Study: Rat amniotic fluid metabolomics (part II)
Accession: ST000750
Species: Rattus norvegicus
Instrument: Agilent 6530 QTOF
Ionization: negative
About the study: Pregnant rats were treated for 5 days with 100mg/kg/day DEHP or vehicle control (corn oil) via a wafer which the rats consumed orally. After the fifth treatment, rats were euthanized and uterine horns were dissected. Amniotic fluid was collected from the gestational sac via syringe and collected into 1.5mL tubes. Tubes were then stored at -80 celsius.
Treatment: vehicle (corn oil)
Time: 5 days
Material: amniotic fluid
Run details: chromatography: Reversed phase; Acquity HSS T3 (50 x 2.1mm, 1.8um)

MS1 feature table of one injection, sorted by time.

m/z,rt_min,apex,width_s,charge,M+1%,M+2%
235.925,8.34,9.9e2,14,-,-,-
744.371,8.35,2.0e3,4,2,95,-
171.065,8.39,1.2e3,10,-,-,-
207.931,8.41,1.2e3,40,-,-,-
372.899,8.42,1.3e3,9,-,-,-
256.954,8.42,8.9e2,5,-,-,-
178.975,8.42,1.5e3,10,-,-,-
175.052,8.45,1.7e3,3,-,-,-
456.199,8.45,1.2e3,5,-,-,-
471.080,8.47,3.4e3,4,1,31,-
611.067,8.47,1.6e3,3,-,-,-
488.229,8.47,1.1e3,4,-,-,-
461.051,8.47,9.0e2,2,-,-,-
544.084,8.47,1.8e3,3,1,26,-
549.096,8.47,1.6e3,4,-,-,-
533.053,8.47,1.5e3,3,-,-,-
477.097,8.47,9.6e2,9,-,-,-
405.091,8.48,4.7e3,10,-,-,-
844.220,8.48,2.0e3,9,1,53,-
283.134,8.50,2.1e3,6,-,-,-
443.103,8.50,1.9e3,5,-,-,-
435.162,8.50,1.4e3,6,-,-,-
445.060,8.51,2.2e3,6,1,35,-
479.112,8.51,1.0e3,4,-,-,-
221.133,8.51,1.0e3,5,-,-,-
790.191,8.51,9.3e2,5,-,-,-
694.537,8.51,8.9e2,4,-,-,-
505.977,8.52,3.1e3,4,1,29,74
831.228,8.52,2.3e3,5,1,56,-
443.109,8.52,1.9e3,7,-,-,-
755.247,8.52,1.5e3,4,-,-,-
569.146,8.52,1.4e3,8,1,34,-
791.200,8.52,1.2e3,6,1,51,-
774.212,8.52,1.2e3,8,-,-,-
509.972,8.52,9.3e2,4,-,-,-
729.234,8.52,8.9e2,5,1,60,-
894.310,8.52,3.0e3,5,2,113,-
693.619,8.52,2.8e3,4,-,-,-
143.086,8.52,1.7e3,5,-,-,-
710.251,8.52,1.6e3,5,2,88,-
779.244,8.52,1.5e3,6,-,-,-
441.123,8.53,2.4e3,8,-,-,-
471.007,8.53,1.5e3,5,-,-,-
491.062,8.53,1.4e3,8,-,-,-
765.200,8.53,1.2e3,8,-,-,-
744.245,8.53,1.2e3,6,2,103,-
565.989,8.53,9.0e2,7,-,-,-
459.121,8.54,9.6e2,8,-,-,-
739.229,8.54,9.1e2,7,-,-,-
415.128,8.55,2.7e3,9,1,13,-
843.216,8.56,4.2e3,8,-,-,-
476.095,8.56,3.4e3,9,-,-,-
771.216,8.56,3.0e3,8,1,47,46
465.066,8.57,2.6e3,10,1,28,40
849.233,8.57,1.6e3,5,-,-,-
406.095,8.57,1.1e3,8,-,-,-
482.113,8.57,2.5e3,6,1,16,-
549.096,8.57,1.9e3,5,-,-,-
611.068,8.57,1.8e3,5,1,24,-
911.203,8.57,1.5e3,4,1,43,-
533.053,8.57,1.2e3,5,1,38,-
539.067,8.57,1.1e3,4,-,-,-
471.079,8.59,3.5e3,6,1,26,-
175.960,8.64,8.8e2,8,-,-,-
178.975,8.66,1.8e3,24,-,-,-
145.086,8.70,1.0e3,8,-,-,-
207.931,8.72,1.4e3,22,-,-,-
221.944,8.80,9.9e2,3,-,-,-
230.956,8.81,9.2e2,20,-,-,-
300.901,8.82,9.0e2,8,-,-,-
333.007,8.86,1.1e3,7,-,-,-
130.087,8.89,1.1e3,32,-,-,-
348.319,8.92,1.2e3,5,-,-,-
717.288,8.92,4.3e3,3,1,40,-
613.081,8.92,1.4e3,5,-,-,-
467.082,8.92,1.4e3,5,1,34,55
786.283,8.92,1.0e3,3,-,-,-
473.096,8.93,3.2e3,5,1,22,41
545.095,8.93,2.7e3,6,1,26,-
551.110,8.94,1.4e3,5,-,-,-
393.154,8.94,9.9e2,5,-,-,-
136.863,8.95,1.0e3,69,-,-,-
982.991,8.96,2.8e3,29,-,-,-
157.011,8.96,1.1e3,40,-,-,-
983.993,9.00,9.0e2,5,-,-,-
207.931,9.05,1.5e3,67,-,-,-
248.962,9.06,1.8e3,35,-,-,-
256.954,9.07,1.0e3,14,-,-,-
146.938,9.08,9.0e2,10,-,-,-
235.925,9.15,1.2e3,40,-,-,-
372.901,9.15,9.8e2,48,-,-,-
363.181,9.16,1.2e3,4,1,22,-
146.938,9.17,9.1e2,19,-,-,-
152.979,9.19,9.0e2,17,-,-,-
130.962,9.21,1.2e3,11,-,-,-
982.991,9.23,2.7e3,35,1,23,-
300.903,9.24,1.0e3,50,-,-,-
175.959,9.26,1.1e3,53,-,-,-
365.085,9.27,2.0e3,6,1,23,-
152.979,9.31,1.0e3,36,-,-,-
